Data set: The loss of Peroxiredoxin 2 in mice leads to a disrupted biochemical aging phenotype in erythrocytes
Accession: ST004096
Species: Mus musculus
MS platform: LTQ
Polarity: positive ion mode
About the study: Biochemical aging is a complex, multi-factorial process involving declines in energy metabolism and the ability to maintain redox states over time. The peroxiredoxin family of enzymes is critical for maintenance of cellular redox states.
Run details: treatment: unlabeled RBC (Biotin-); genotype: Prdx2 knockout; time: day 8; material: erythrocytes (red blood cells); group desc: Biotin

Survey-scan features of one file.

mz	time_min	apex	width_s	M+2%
518.2	6.15	1.4e4	4	-
896.4	6.15	4.1e4	9	-
312.4	6.15	4.0e4	2	-
192.0	6.15	3.7e4	8	-
846.1	6.15	3.2e4	5	-
593.4	6.15	3.1e4	4	-
293.1	6.15	2.6e4	2	-
616.5	6.15	2.2e4	2	-
872.6	6.15	1.8e4	4	-
558.4	6.15	1.8e4	5	-
715.5	6.15	1.2e4	4	-
892.4	6.16	6.9e4	7	-
594.1	6.16	2.4e4	3	-
191.1	6.16	2.3e4	8	-
554.2	6.16	1.7e4	4	-
721.6	6.16	1.5e4	4	-
287.9	6.16	1.1e4	2	-
571.6	6.17	3.5e4	5	-
304.7	6.17	3.5e4	9	-
529.9	6.17	1.9e4	4	-
341.1	6.17	1.3e4	5	-
574.1	6.17	1.2e4	6	-
473.4	6.17	1.2e4	4	-
549.6	6.17	4.9e4	2	-
773.5	6.17	3.6e4	4	-
725.2	6.17	3.4e4	5	-
880.5	6.17	2.9e4	3	-
553.6	6.17	2.0e4	4	-
704.6	6.17	1.3e4	6	-
862.0	6.17	1.1e4	4	-
945.1	6.17	1.1e4	5	-
812.9	6.18	3.4e4	2	-
485.2	6.18	1.7e4	7	-
623.8	6.18	1.5e4	2	-
843.4	6.18	1.4e4	3	-
501.3	6.18	1.3e4	4	-
803.5	6.19	4.7e4	4	-
303.8	6.19	4.3e4	2	-
527.6	6.19	4.2e4	4	-
489.8	6.19	3.4e4	4	-
269.1	6.19	2.4e4	3	-
560.5	6.19	2.3e4	3	-
606.8	6.19	2.1e4	2	-
519.1	6.19	1.9e4	2	-
582.8	6.19	1.5e4	3	-
532.5	6.19	1.1e4	5	-
804.8	6.20	6.3e4	5	-
803.8	6.20	5.7e4	6	-
364.4	6.20	4.4e4	4	-
505.6	6.20	3.9e4	4	-
756.5	6.20	3.5e4	4	-
297.0	6.20	2.4e4	18	-
453.2	6.20	1.6e4	4	-
881.3	6.20	1.5e4	2	-
491.9	6.20	1.5e4	2	-
358.2	6.20	1.4e4	3	-
513.3	6.20	1.4e4	4	-
724.3	6.20	5.6e4	6	-
338.6	6.20	3.6e4	5	-
365.2	6.20	3.4e4	3	-
335.1	6.20	2.9e4	3	-
838.6	6.20	2.8e4	2	-
398.2	6.20	2.6e4	7	-
845.2	6.20	2.6e4	2	-
305.9	6.20	2.5e4	5	-
505.2	6.20	2.3e4	9	-
554.8	6.20	2.2e4	4	-
648.2	6.20	2.2e4	6	-
564.4	6.20	2.1e4	4	-
556.3	6.20	2.0e4	8	-
386.3	6.20	1.7e4	5	-
276.1	6.20	1.6e4	6	-
459.2	6.20	1.3e4	4	-
536.0	6.20	1.3e4	7	-
164.1	6.21	6.5e4	8	-
868.5	6.21	5.8e4	4	-
212.1	6.21	4.5e4	15	-
835.4	6.21	4.1e4	6	-
338.1	6.21	4.0e4	6	-
819.6	6.21	3.4e4	4	-
422.1	6.21	3.4e4	6	-
697.8	6.21	3.1e4	2	-
191.1	6.21	3.1e4	11	-
389.2	6.21	2.8e4	5	-
490.8	6.21	2.7e4	3	-
842.3	6.21	2.7e4	3	-
315.3	6.21	2.6e4	3	-
840.4	6.21	2.5e4	3	-
296.0	6.21	2.5e4	4	-
267.1	6.21	2.4e4	3	-
528.2	6.21	2.4e4	7	-
286.1	6.21	2.3e4	15	-
311.1	6.21	2.2e4	5	-
259.1	6.21	2.2e4	4	-
510.6	6.21	2.1e4	3	-
483.5	6.21	2.1e4	5	-
701.6	6.21	2.1e4	2	-
313.5	6.21	2.0e4	4	-
160.3	6.21	2.0e4	4	-
317.3	6.21	2.0e4	6	-
568.2	6.21	2.0e4	7	-
339.3	6.21	1.7e4	5	-
275.1	6.21	1.6e4	9	-
730.4	6.21	1.5e4	3	-
633.6	6.21	1.5e4	2	-
486.1	6.21	1.4e4	4	-
549.3	6.21	1.3e4	3	-
400.3	6.21	1.3e4	5	-
309.9	6.21	1.2e4	4	-
427.3	6.21	7.0e4	2	-
772.5	6.21	6.4e4	5	-
840.7	6.21	5.2e4	2	-
445.3	6.21	5.2e4	3	-
409.4	6.21	5.2e4	2	-
802.9	6.21	4.8e4	3	-
408.4	6.21	4.8e4	2	-
801.5	6.21	4.8e4	2	-
425.4	6.21	4.6e4	3	-
822.8	6.21	4.3e4	2	-
375.3	6.21	4.2e4	2	-
415.2	6.21	4.2e4	4	-
496.3	6.21	4.1e4	3	-
416.4	6.21	3.9e4	5	-
608.4	6.21	3.8e4	4	-
393.2	6.21	3.7e4	4	-
495.3	6.21	3.5e4	4	-
447.3	6.21	3.3e4	8	-
846.5	6.21	3.3e4	4	-
373.3	6.21	3.2e4	5	-
401.4	6.21	3.2e4	21	-
387.3	6.21	3.2e4	6	-
429.2	6.21	3.0e4	4	-
700.5	6.21	2.8e4	8	-
449.3	6.21	2.6e4	6	-
257.1	6.21	2.6e4	2	-
384.3	6.21	2.6e4	6	-
405.1	6.21	2.5e4	5	-
475.3	6.21	2.4e4	3	-
849.4	6.21	2.4e4	14	-
220.4	6.21	2.3e4	5	-
759.5	6.21	2.3e4	5	-
470.3	6.21	2.3e4	7	-
381.2	6.21	2.2e4	4	-
814.3	6.21	2.1e4	2	-
444.3	6.21	2.1e4	6	-
443.3	6.21	2.1e4	7	-
716.7	6.21	2.0e4	3	-
888.5	6.21	2.0e4	7	-
623.6	6.21	2.0e4	3	-
875.4	6.21	2.0e4	3	-
357.2	6.21	1.9e4	4	-
403.3	6.21	1.9e4	2	-
697.1	6.21	1.9e4	4	-
252.1	6.21	1.7e4	23	-
926.2	6.21	1.7e4	3	-
522.8	6.21	1.6e4	4	-
500.3	6.21	1.5e4	6	-
634.6	6.21	1.5e4	4	-
776.9	6.21	1.5e4	3	-
586.2	6.21	1.4e4	6	-
575.3	6.21	1.4e4	5	-
340.4	6.21	1.4e4	4	-
866.6	6.21	1.3e4	10	-
565.5	6.21	1.3e4	6	-
915.7	6.21	1.2e4	3	-
676.1	6.21	1.2e4	2	-
477.4	6.22	3.3e4	4	-
714.3	6.22	3.2e4	5	-
749.7	6.22	3.2e4	1	-
902.5	6.22	3.1e4	5	-
872.5	6.22	2.6e4	3	-
720.4	6.22	2.6e4	5	-
885.4	6.22	2.0e4	8	-
557.5	6.22	1.5e4	6	-
559.9	6.22	1.2e4	2	-
347.3	6.22	1.2e4	4	-
328.2	6.23	4.7e4	5	-
162.2	6.23	4.1e4	2	-
517.1	6.23	3.1e4	6	-
485.6	6.23	3.0e4	4	-
794.6	6.23	3.0e4	5	-
294.0	6.23	2.7e4	10	-
318.2	6.23	2.7e4	5	-
406.2	6.23	2.6e4	7	-
439.2	6.23	2.6e4	5	-
402.1	6.23	2.4e4	4	-
666.2	6.23	2.2e4	4	-
378.4	6.23	1.9e4	8	-
452.3	6.23	1.6e4	6	-
563.1	6.23	1.4e4	6	-
755.3	6.23	1.3e4	3	-
852.1	6.24	7.1e4	2	-
857.2	6.24	5.5e4	2	-
834.5	6.24	4.4e4	4	-
503.2	6.24	4.2e4	12	-
780.5	6.24	3.1e4	3	-
870.9	6.24	3.1e4	4	-
301.1	6.24	2.9e4	10	-
241.2	6.24	2.8e4	4	-
904.5	6.24	2.7e4	2	-
910.0	6.24	2.7e4	4	-
222.1	6.24	2.6e4	17	-
489.3	6.24	2.4e4	5	-
884.6	6.24	1.8e4	7	-
914.3	6.24	1.7e4	4	-
469.4	6.24	1.6e4	6	-
879.6	6.24	1.4e4	3	-
471.2	6.24	1.4e4	7	-
278.3	6.24	5.0e4	15	-
323.4	6.24	3.7e4	9	-
467.7	6.24	3.5e4	4	-
272.1	6.24	3.0e4	4	-
719.5	6.24	2.9e4	4	-
406.9	6.24	2.9e4	5	-
801.1	6.24	2.8e4	3	-
533.9	6.24	2.7e4	4	-
451.1	6.24	2.5e4	3	-
458.0	6.24	2.5e4	3	-
285.0	6.24	2.1e4	15	-
739.0	6.24	1.8e4	4	-
581.9	6.24	1.6e4	5	-
919.5	6.24	1.5e4	3	-
570.0	6.24	1.1e4	6	-
876.0	6.25	5.0e4	3	-
356.2	6.25	4.9e4	16	-
318.6	6.25	3.7e4	5	-
368.4	6.25	3.2e4	3	-
900.5	6.25	3.1e4	4	-
636.3	6.25	3.1e4	5	-
312.0	6.25	2.3e4	15	-
363.1	6.25	2.1e4	3	-
456.2	6.25	2.1e4	4	-
606.3	6.25	2.1e4	5	-
343.3	6.25	2.0e4	8	-
657.2	6.25	2.0e4	5	-
529.3	6.25	2.0e4	6	-
291.1	6.25	1.9e4	13	-
517.4	6.25	1.5e4	4	-
708.7	6.25	1.3e4	5	-
757.7	6.25	1.3e4	3	-
437.0	6.25	6.8e4	4	-
306.9	6.25	6.2e4	7	-
520.3	6.25	4.2e4	1	-
865.8	6.25	4.0e4	2	-
401.7	6.25	3.6e4	4	-
814.5	6.25	3.2e4	3	-
362.2	6.25	2.9e4	15	-
519.4	6.25	2.7e4	5	-
379.4	6.25	2.6e4	8	-
463.8	6.25	2.3e4	6	-
920.3	6.25	2.1e4	2	-
916.5	6.25	2.0e4	2	-
497.2	6.25	2.0e4	6	-
864.5	6.25	1.9e4	4	-
532.2	6.25	1.9e4	3	-
741.4	6.25	1.7e4	5	-
249.1	6.25	1.7e4	9	-
334.6	6.25	1.4e4	4	-
824.7	6.26	6.5e4	3	-
750.3	6.26	5.7e4	4	-
836.1	6.26	5.1e4	3	-
295.0	6.26	4.6e4	10	-
410.7	6.26	4.1e4	3	-
832.3	6.26	3.8e4	5	-
332.5	6.26	3.5e4	5	-
319.2	6.26	3.2e4	6	-
321.0	6.26	2.9e4	5	-
542.2	6.26	2.8e4	6	-
797.1	6.26	2.7e4	2	-
404.6	6.26	2.6e4	4	-
310.2	6.26	2.5e4	6	-
290.0	6.26	2.5e4	7	-
844.5	6.26	2.3e4	3	-
284.2	6.26	2.2e4	6	-
747.8	6.26	2.1e4	1	-
800.5	6.26	2.0e4	2	-
525.5	6.26	2.0e4	4	-
389.3	6.26	1.9e4	4	-
388.1	6.26	1.9e4	4	-
554.4	6.26	1.8e4	2	-
518.2	6.26	1.8e4	4	-
507.0	6.26	1.8e4	4	-
380.3	6.26	1.8e4	4	-
686.2	6.26	1.8e4	2	-
509.3	6.26	1.7e4	8	-
647.7	6.26	1.7e4	2	-
511.3	6.26	1.7e4	8	-
476.3	6.26	1.6e4	1	-
576.5	6.26	1.6e4	3	-
277.0	6.26	1.6e4	16	-
515.4	6.26	1.5e4	4	-
684.1	6.26	1.3e4	6	-
342.1	6.26	1.2e4	4	-
850.5	6.27	4.5e4	6	-
742.5	6.27	4.2e4	3	-
294.8	6.27	3.7e4	2	-
327.0	6.27	3.4e4	6	-
823.6	6.27	3.4e4	4	-
768.5	6.27	3.3e4	4	-
918.5	6.27	3.2e4	3	-
659.3	6.27	3.1e4	3	-
658.2	6.27	3.0e4	6	-
317.7	6.27	2.9e4	2	-
399.2	6.27	2.8e4	2	-
306.2	6.27	2.7e4	6	-
408.2	6.27	2.5e4	5	-
244.1	6.27	2.3e4	10	-
451.4	6.27	2.2e4	2	-
376.2	6.27	2.2e4	3	-
548.6	6.27	2.2e4	3	-
878.5	6.27	2.1e4	5	-
385.4	6.27	2.0e4	7	-
468.0	6.27	2.0e4	5	-
481.2	6.27	2.0e4	4	-
377.3	6.27	2.0e4	9	-
510.2	6.27	1.9e4	5	-
547.4	6.27	1.9e4	6	-
640.1	6.27	1.9e4	3	-
718.5	6.27	1.8e4	5	-
552.0	6.27	1.8e4	4	-
372.2	6.27	1.7e4	3	-
266.1	6.27	1.4e4	8	-
430.2	6.27	1.4e4	4	-
482.1	6.27	1.3e4	3	-
544.1	6.27	1.3e4	3	-
689.3	6.27	1.1e4	3	-
702.4	6.27	1.1e4	4	-
779.0	6.27	1.1e4	4	-
179.1	6.27	6.9e4	12	-
851.5	6.27	5.6e4	2	-
519.1	6.27	4.5e4	4	-
608.2	6.27	4.0e4	2	-
450.2	6.27	3.7e4	3	-
408.8	6.27	3.6e4	5	-
743.4	6.27	3.3e4	2	-
281.1	6.27	3.1e4	13	-
504.3	6.27	2.8e4	16	-
867.3	6.27	2.7e4	5	-
235.1	6.27	2.4e4	14	-
552.9	6.27	2.4e4	8	-
914.5	6.27	2.2e4	2	-
685.0	6.27	2.1e4	3	-
431.9	6.27	2.0e4	4	-
269.1	6.27	2.0e4	10	-
346.0	6.27	1.9e4	4	-
665.4	6.27	1.6e4	4	-
302.1	6.28	4.8e4	3	-
218.1	6.28	4.0e4	8	-
445.4	6.28	2.9e4	4	-
231.1	6.28	2.6e4	11	-
270.1	6.28	2.3e4	9	-
267.1	6.28	2.1e4	8	-
357.4	6.28	1.7e4	1	-
264.1	6.28	1.6e4	13	-
553.4	6.28	1.6e4	2	-
448.2	6.28	1.5e4	2	-
507.8	6.28	1.3e4	4	-
569.4	6.28	1.3e4	2	-
557.8	6.28	1.2e4	2	-
453.9	6.29	5.7e4	4	-
329.6	6.29	5.5e4	5	-
213.0	6.29	4.6e4	12	-
336.5	6.29	4.0e4	7	-
226.0	6.29	3.7e4	6	-
273.2	6.29	3.5e4	4	-
337.4	6.29	3.4e4	2	-
271.1	6.29	3.0e4	12	-
446.4	6.29	2.8e4	6	-
322.4	6.29	2.4e4	8	-
256.1	6.29	2.3e4	14	-
367.3	6.29	1.9e4	6	-
610.0	6.29	1.5e4	2	-
263.1	6.29	1.5e4	7	-
637.8	6.29	1.2e4	1	-
409.3	6.30	3.5e4	4	-
280.1	6.30	3.5e4	11	-
317.2	6.30	2.1e4	2	-
154.4	6.30	2.0e4	3	-
319.7	6.30	1.7e4	7	-
524.1	6.30	1.5e4	3	-
397.1	6.30	4.8e4	11	-
409.8	6.30	4.5e4	9	-
245.1	6.30	3.6e4	12	-
132.1	6.30	2.5e4	30	-
320.0	6.30	2.5e4	3	-
255.1	6.30	2.1e4	17	-
247.0	6.30	2.0e4	5	-
276.0	6.30	1.8e4	7	-
526.4	6.30	1.8e4	4	-
203.0	6.31	6.8e4	8	-
114.2	6.31	5.7e4	21	-
214.1	6.31	2.4e4	16	-
289.0	6.31	2.1e4	6	-
332.0	6.31	1.9e4	3	-
242.1	6.31	1.8e4	11	-
263.2	6.31	1.4e4	2	-
336.1	6.32	4.7e4	4	-
215.1	6.32	3.6e4	7	-
325.3	6.32	3.4e4	9	-
227.1	6.32	2.5e4	16	-
